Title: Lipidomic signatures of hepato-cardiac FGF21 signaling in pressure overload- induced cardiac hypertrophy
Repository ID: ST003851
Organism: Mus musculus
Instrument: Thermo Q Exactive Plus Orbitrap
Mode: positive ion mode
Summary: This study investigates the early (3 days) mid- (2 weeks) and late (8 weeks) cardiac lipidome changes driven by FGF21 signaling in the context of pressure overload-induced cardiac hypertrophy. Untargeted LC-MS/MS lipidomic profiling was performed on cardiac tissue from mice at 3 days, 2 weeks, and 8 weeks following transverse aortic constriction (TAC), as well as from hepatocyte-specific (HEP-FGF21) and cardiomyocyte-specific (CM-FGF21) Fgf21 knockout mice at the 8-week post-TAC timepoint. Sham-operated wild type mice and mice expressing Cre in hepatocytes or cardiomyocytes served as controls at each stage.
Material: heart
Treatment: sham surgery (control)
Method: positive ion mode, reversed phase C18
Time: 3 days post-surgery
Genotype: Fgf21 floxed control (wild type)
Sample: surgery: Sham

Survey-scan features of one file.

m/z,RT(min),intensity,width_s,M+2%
889.5254,9.55,1.0e5,15,-
1384.9716,9.55,1.0e5,6,-
164.1067,9.55,8.6e4,33,-
192.0646,9.55,8.0e4,8,-
689.5109,9.55,7.6e4,8,-
721.5062,9.58,1.5e6,9,-
778.5546,9.58,1.3e6,10,-
1342.9252,9.58,9.0e5,8,46
694.4946,9.58,6.3e5,9,-
824.5557,9.58,4.6e5,16,-
327.0772,9.58,3.2e5,10,-
608.5246,9.58,2.2e5,9,-
780.5716,9.58,2.2e5,10,-
1325.8985,9.58,1.8e5,6,-
607.3908,9.58,1.7e5,10,-
607.3759,9.58,1.6e5,10,-
251.0461,9.58,1.6e5,10,-
152.0617,9.58,1.5e5,10,-
1201.8779,9.58,1.4e5,11,-
233.0357,9.58,1.2e5,9,-
787.3197,9.58,1.1e5,17,-
1450.0473,9.58,1.1e5,8,-
1208.8564,9.58,9.3e4,12,-
168.0566,9.58,9.2e4,7,-
153.0695,9.58,9.0e4,8,-
500.3703,9.58,8.3e4,24,-
707.4911,9.60,1.6e6,9,-
169.1696,9.60,1.4e6,17,-
685.4343,9.60,4.5e5,9,-
1370.9561,9.60,3.7e5,7,-
876.6583,9.60,1.6e5,16,-
238.2273,9.60,1.2e5,237,-
175.1227,9.60,1.1e5,13,-
170.0962,9.60,9.0e4,330,-
551.3063,9.60,7.6e4,8,-
184.0730,9.62,1.6e6,6,-
844.6524,9.62,1.3e6,21,14
856.5807,9.62,2.1e5,12,-
224.1276,9.65,1.3e6,14,-
171.1852,9.65,1.1e6,20,-
831.6408,9.65,1.6e5,27,-
438.2974,9.65,7.9e4,36,-
596.6087,9.65,7.3e4,25,-
738.5439,9.67,1.9e6,13,-
195.1224,9.67,1.7e5,10,-
629.1172,9.67,1.3e5,13,-
460.2684,9.67,1.0e5,7,-
1430.9966,9.67,7.5e4,8,-
284.1697,9.67,7.5e4,29,-
376.2322,9.67,7.5e4,24,-
242.2585,9.67,7.0e4,58,-
612.5559,9.69,9.2e4,45,-
830.6369,9.70,2.9e5,19,-
168.1574,9.70,2.6e5,311,-
1486.0802,9.70,2.1e5,12,45
472.0888,9.70,1.4e5,9,-
903.6783,9.70,1.3e5,12,-
546.5240,9.70,1.3e5,7,-
831.5701,9.70,1.3e5,6,-
564.5347,9.72,2.5e5,8,-
740.5504,9.72,2.2e5,13,-
628.7823,9.72,1.8e5,16,-
942.6685,9.72,1.3e5,6,-
732.5902,9.72,8.8e4,6,-
284.3305,9.72,8.3e4,15,-
184.0730,9.74,1.8e6,4,-
790.5345,9.74,1.7e6,23,-
537.5349,9.74,5.8e5,80,-
627.5114,9.74,2.2e5,12,-
714.5434,9.74,1.8e5,11,-
789.5445,9.74,1.6e5,11,-
841.6416,9.74,1.5e5,11,-
374.2530,9.74,8.8e4,30,-
374.3409,9.74,8.7e4,21,-
542.5655,9.74,8.0e4,43,-
704.5154,9.74,8.0e4,10,-
194.3714,9.74,7.8e4,12,-
253.1428,9.74,7.5e4,12,-
776.6165,9.76,3.3e5,11,-
631.5656,9.76,3.1e5,11,-
798.5972,9.76,2.5e5,11,-
732.6093,9.76,2.2e5,15,-
785.5872,9.76,2.2e5,18,-
783.6347,9.76,2.0e5,12,-
822.5984,9.76,1.9e5,9,-
628.4993,9.76,1.9e5,8,-
883.6883,9.76,1.7e5,11,-
629.4513,9.76,1.4e5,10,-
844.6356,9.76,1.4e5,23,-
764.6169,9.76,1.3e5,10,-
194.5010,9.76,8.0e4,7,-
194.4967,9.76,7.9e4,8,-
194.4953,9.76,7.6e4,8,-
197.1169,9.76,7.4e4,12,-
855.6572,9.78,1.9e6,11,16
869.6729,9.78,1.2e6,11,14
638.6077,9.78,1.2e6,9,12
790.5738,9.78,5.2e5,18,-
830.5686,9.78,3.2e5,24,-
874.6313,9.78,3.1e5,12,-
855.6382,9.78,2.8e5,10,-
163.0751,9.78,2.3e5,342,-
869.6533,9.78,1.8e5,23,-
194.3738,9.78,1.4e5,11,-
759.6095,9.78,1.4e5,18,-
827.6087,9.78,1.3e5,12,-
703.5750,9.78,1.3e5,15,-
172.1522,9.78,1.1e5,61,-
327.2523,9.78,9.7e4,27,-
410.2659,9.78,9.6e4,54,-
267.1584,9.78,9.3e4,16,-
171.1377,9.78,8.0e4,14,-
700.5291,9.78,7.7e4,8,-
334.1852,9.78,7.2e4,22,-
764.5606,9.80,1.3e6,10,-
906.6691,9.80,4.5e5,19,23
538.5384,9.80,2.3e5,46,-
192.2624,9.80,2.1e5,8,-
827.6262,9.80,1.5e5,10,-
767.8533,9.80,1.5e5,7,-
392.2868,9.80,1.2e5,34,-
192.2600,9.80,1.0e5,9,-
474.2843,9.80,1.0e5,37,-
531.8999,9.80,8.8e4,9,-
226.1586,9.80,8.4e4,36,-
181.1220,9.80,7.0e4,24,-
771.6374,9.82,1.6e6,10,16
806.5093,9.82,1.6e5,16,-
826.6048,9.82,1.4e5,14,-
777.6177,9.82,1.3e5,13,-
195.1377,9.82,1.1e5,46,-
332.2061,9.82,9.2e4,44,-
193.1221,9.82,8.6e4,31,-
158.1649,9.82,7.3e4,34,-
759.5741,9.84,4.9e5,50,-
792.5883,9.84,4.6e5,22,-
1486.1195,9.84,3.4e5,10,50
771.6190,9.84,2.4e5,9,-
750.5434,9.84,2.4e5,8,-
1283.8183,9.84,1.4e5,5,-
462.3055,9.84,1.0e5,40,-
856.6400,9.84,1.0e5,13,-
237.1480,9.84,9.1e4,21,-
568.0621,9.84,7.9e4,16,-
777.6457,9.86,6.5e5,11,14
778.5637,9.86,3.7e5,17,-
812.5761,9.86,2.2e5,4,-
860.6147,9.86,1.1e5,10,-
737.5785,9.86,8.8e4,19,-
653.5502,9.87,3.6e5,13,-
758.6063,9.87,3.1e5,18,-
168.1017,9.87,8.1e4,24,-
540.5345,9.89,2.7e5,9,-
895.6898,9.89,1.4e5,11,-
402.2843,9.89,8.7e4,42,-
244.1903,9.89,8.1e4,39,-
358.3673,9.89,7.2e4,36,-
224.1277,9.91,1.6e6,34,-
892.6532,9.91,2.9e5,21,-
881.6730,9.91,2.2e5,11,-
328.1961,9.91,1.0e5,229,-
420.2585,9.91,8.3e4,26,-
837.5469,9.91,7.2e4,9,-
171.1853,9.94,1.1e6,29,-
617.5137,9.94,7.8e5,10,13
816.5516,9.94,7.2e5,10,-
337.2730,9.94,4.6e5,10,-
638.6557,9.94,2.4e5,51,-
599.5033,9.94,2.2e5,11,-
195.1224,9.94,1.7e5,15,-
208.1330,9.94,1.1e5,293,-
785.6552,9.94,9.0e4,11,-
302.1955,9.94,8.5e4,49,-
639.4956,9.98,1.6e6,8,7
662.5716,9.98,9.0e5,10,10
655.4695,9.98,4.3e5,8,-
676.5871,9.98,4.0e5,10,-
870.5979,9.98,3.9e5,14,14
767.6039,9.98,1.7e5,12,-
178.1588,9.98,1.4e5,28,-
661.5509,9.98,1.3e5,10,-
806.6372,9.98,1.1e5,10,-
362.2529,9.98,1.1e5,17,-
824.5581,9.98,1.1e5,13,-
704.6197,9.98,1.0e5,6,-
719.6372,9.98,9.8e4,8,-
392.2635,9.98,9.0e4,36,-
388.2112,9.98,7.7e4,22,-
704.5152,9.98,7.6e4,20,-
856.5813,10.01,3.0e5,15,-
828.5505,10.01,2.1e5,11,-
740.5572,10.01,1.6e5,11,-
334.2216,10.01,9.3e4,25,-
352.2322,10.01,9.2e4,25,-
448.2899,10.01,8.9e4,21,-
812.6583,10.02,1.7e5,11,-
625.6437,10.02,1.5e5,21,-
320.2061,10.02,8.8e4,21,-
446.3105,10.02,8.7e4,28,-
708.5565,10.02,8.3e4,6,-
756.5510,10.02,7.6e4,13,-
880.6799,10.02,7.5e4,9,-
842.6029,10.04,8.8e5,11,12
772.5863,10.04,5.2e5,13,-
798.6280,10.04,2.4e5,21,-
582.5928,10.04,1.3e5,38,-
300.2010,10.04,1.3e5,57,-
814.5358,10.04,1.2e5,14,-
812.5186,10.04,1.1e5,13,-
366.2479,10.04,8.0e4,21,-
739.5283,10.05,1.2e5,6,-
374.2530,10.05,9.8e4,21,-
432.2948,10.05,9.6e4,37,-
846.6182,10.05,9.4e4,13,-
344.2424,10.05,8.6e4,28,-
169.1697,10.07,1.2e6,36,-
624.6400,10.07,3.4e5,54,-
210.1962,10.07,1.5e5,233,-
478.0069,10.07,1.3e5,10,-
596.6088,10.07,9.4e4,25,-
1432.0062,10.07,8.8e4,11,-
716.5079,10.08,3.2e5,13,-
728.5595,10.08,3.0e5,14,-
773.5895,10.08,2.7e5,13,-
180.1380,10.08,1.2e5,60,-
406.2792,10.08,8.4e4,27,-
825.6037,10.08,7.6e4,4,-
884.6130,10.10,2.9e5,8,-
804.5908,10.10,2.2e5,16,-
802.6445,10.10,1.6e5,8,-
762.6047,10.10,1.3e5,5,-
920.6843,10.12,1.7e5,12,-
858.5768,10.12,1.5e5,12,-
639.6592,10.12,1.1e5,49,-
846.6359,10.14,9.5e5,18,-
858.5970,10.14,7.9e5,9,-
766.5366,10.14,7.1e5,9,-
894.6688,10.15,8.9e5,20,17
714.5433,10.15,5.5e5,13,17
880.6521,10.15,1.7e5,14,-
874.5711,10.15,1.2e5,14,-
793.6194,10.15,1.2e5,9,-
764.5598,10.15,1.0e5,16,-
728.5956,10.15,7.9e4,14,-
369.4277,10.15,7.3e4,20,-
606.6710,10.18,1.7e5,12,-
339.3444,10.18,8.6e4,19,-
790.6087,10.21,1.6e6,17,15
775.5889,10.21,1.2e6,9,-
603.5344,10.21,8.9e5,10,-
1488.0966,10.21,7.6e5,10,54
171.1489,10.21,6.1e5,93,-
845.6720,10.21,2.6e5,13,-
300.1439,10.21,1.1e5,23,-
184.0731,10.23,1.8e6,13,-
797.6516,10.23,7.4e5,13,16
831.6597,10.23,1.8e5,11,-
894.6463,10.23,1.2e5,14,-
852.6364,10.23,1.1e5,13,-
606.4192,10.23,1.0e5,9,-
227.2114,10.23,7.8e4,86,-
327.0074,10.23,7.5e4,50,-
767.5776,10.25,1.8e5,20,-
849.6468,10.25,1.7e5,14,-
777.2618,10.25,1.6e5,11,-
872.6740,10.25,9.7e4,17,-
603.5026,10.25,7.4e4,13,-
870.6690,10.28,4.7e5,23,-
791.5774,10.28,2.4e5,23,-
877.6570,10.28,2.0e5,12,-
628.7823,10.28,1.6e5,12,-
985.6695,10.28,1.5e5,16,-
201.4358,10.28,1.2e5,7,-
658.4524,10.28,9.8e4,21,-
239.1273,10.28,7.4e4,75,-
770.5728,10.30,1.9e6,13,9
526.2923,10.30,1.5e6,11,7
877.6785,10.30,1.4e6,12,18
392.2917,10.30,5.7e5,10,-
1496.1389,10.30,4.5e5,12,36
710.5723,10.30,3.8e5,13,-
823.6393,10.30,3.0e5,13,-
657.4501,10.30,2.0e5,16,-
775.8450,10.30,1.6e5,10,-
764.5239,10.30,1.5e5,20,-
354.2785,10.30,1.3e5,9,-
493.3380,10.30,1.2e5,8,-
334.1852,10.30,9.9e4,14,-
198.5689,10.30,9.1e4,6,-
304.1748,10.30,9.0e4,10,-
211.1325,10.30,8.8e4,42,-
874.6302,10.30,8.3e4,12,-
607.1718,10.30,7.9e4,16,-
432.2374,10.30,7.8e4,16,-
508.2816,10.32,1.3e6,11,-
534.5240,10.32,6.8e5,10,-
385.2729,10.32,5.0e5,12,-
194.2635,10.32,3.5e5,9,-
758.5481,10.32,2.6e5,10,-
891.6946,10.32,2.2e5,10,-
194.2609,10.32,1.5e5,10,-
888.6465,10.32,1.2e5,18,-
816.5885,10.32,9.5e4,31,-
758.5295,10.34,2.0e5,7,-
815.5168,10.34,1.2e5,23,-
865.6441,10.34,8.8e4,34,-
829.6786,10.35,5.9e5,10,-
393.2949,10.35,1.3e5,10,-
493.5889,10.35,1.2e5,17,-
589.5665,10.35,8.8e4,30,-
779.6448,10.35,8.4e4,23,-
237.1480,10.35,7.8e4,6,-
552.5346,10.36,1.2e6,10,11
723.6000,10.36,5.6e5,14,-
658.1179,10.36,2.5e5,13,-
831.5734,10.36,1.4e5,15,-
703.5747,10.36,1.2e5,20,-
829.6609,10.36,9.5e4,10,-
639.6405,10.36,8.5e4,7,-
224.1278,10.37,1.8e6,163,-
770.6074,10.37,1.1e6,16,-
800.5468,10.37,2.6e5,33,-
814.5148,10.37,2.2e5,18,-
195.1223,10.37,1.5e5,11,-
764.6160,10.37,1.2e5,6,-
342.2114,10.37,8.1e4,6,-
596.5724,10.37,7.8e4,7,-
889.6783,10.37,7.5e4,7,-
871.6713,10.40,2.1e5,23,-
540.5348,10.40,1.5e5,11,-
164.1069,10.40,7.1e4,161,-
665.5511,10.41,1.0e5,10,-
832.6207,10.41,9.6e4,14,-
508.8968,10.41,7.4e4,13,-
355.2833,10.41,7.4e4,224,-
1087.7377,10.44,5.6e5,10,30
771.6126,10.44,4.2e5,12,-
685.5604,10.44,3.2e5,10,-
824.5568,10.44,1.5e5,11,-
1188.8581,10.44,9.6e4,8,-
596.6089,10.44,8.1e4,20,-
438.2975,10.44,7.3e4,29,-
337.2730,10.44,7.1e4,9,-
184.1807,10.45,2.1e5,188,-
957.6745,10.45,1.9e5,9,-
778.6427,10.45,1.8e5,9,-
1174.8431,10.45,1.3e5,9,-
893.6745,10.45,1.2e5,11,-
430.3885,10.45,1.0e5,84,-
1145.7912,10.45,9.0e4,8,-
872.6518,10.45,7.8e4,20,-
476.3212,10.45,7.7e4,82,-
329.0048,10.45,7.6e4,171,-
856.6527,10.45,7.6e4,7,-
194.1174,10.47,5.3e5,236,-
584.5612,10.47,1.9e5,13,-
1109.7196,10.47,1.3e5,10,-
222.1122,10.47,1.1e5,213,-
1132.7968,10.47,9.2e4,8,-
844.6526,10.49,1.2e5,17,-
874.5718,10.49,7.1e4,12,-
828.5513,10.50,4.2e5,12,-
859.6012,10.50,2.2e5,19,-
868.6528,10.50,1.2e5,17,-
386.2531,10.50,8.3e4,73,-
169.1697,10.52,1.2e6,185,-
882.6690,10.52,1.9e5,15,-
804.6590,10.52,1.5e5,30,-
1237.8146,10.52,1.4e5,10,-
892.6535,10.52,1.3e5,20,-
833.5878,10.52,1.1e5,37,-
742.5733,10.57,2.9e5,23,-
582.5932,10.57,9.6e4,19,-
846.5976,10.59,4.0e5,15,-
858.5978,10.59,4.0e5,24,-
685.5516,10.59,2.3e5,7,-
173.2011,10.59,1.8e5,189,-
842.6034,10.59,1.3e5,18,-
700.5876,10.60,7.9e5,9,10
679.4700,10.60,6.8e5,10,-
768.5887,10.60,5.1e5,22,-
313.2731,10.60,5.1e5,11,-
641.5141,10.60,2.5e5,10,-
856.5820,10.60,2.5e5,31,-
162.0759,10.60,1.9e5,171,-
832.5842,10.60,1.9e5,44,-
790.5371,10.60,9.2e4,31,-
672.5559,10.60,9.1e4,10,-
728.6191,10.61,1.4e5,9,-
714.6041,10.61,1.3e5,9,-
742.6352,10.63,3.1e5,10,-
769.6383,10.63,8.0e4,12,-
182.1650,10.63,7.0e4,165,-
162.1275,10.64,8.5e4,167,-
434.2744,10.64,8.1e4,50,-
198.1487,10.64,7.7e4,163,-
774.5441,10.64,7.2e4,19,-
814.5347,10.64,7.1e4,36,-
769.5924,10.66,2.2e5,22,-
820.5232,10.66,2.0e5,20,-
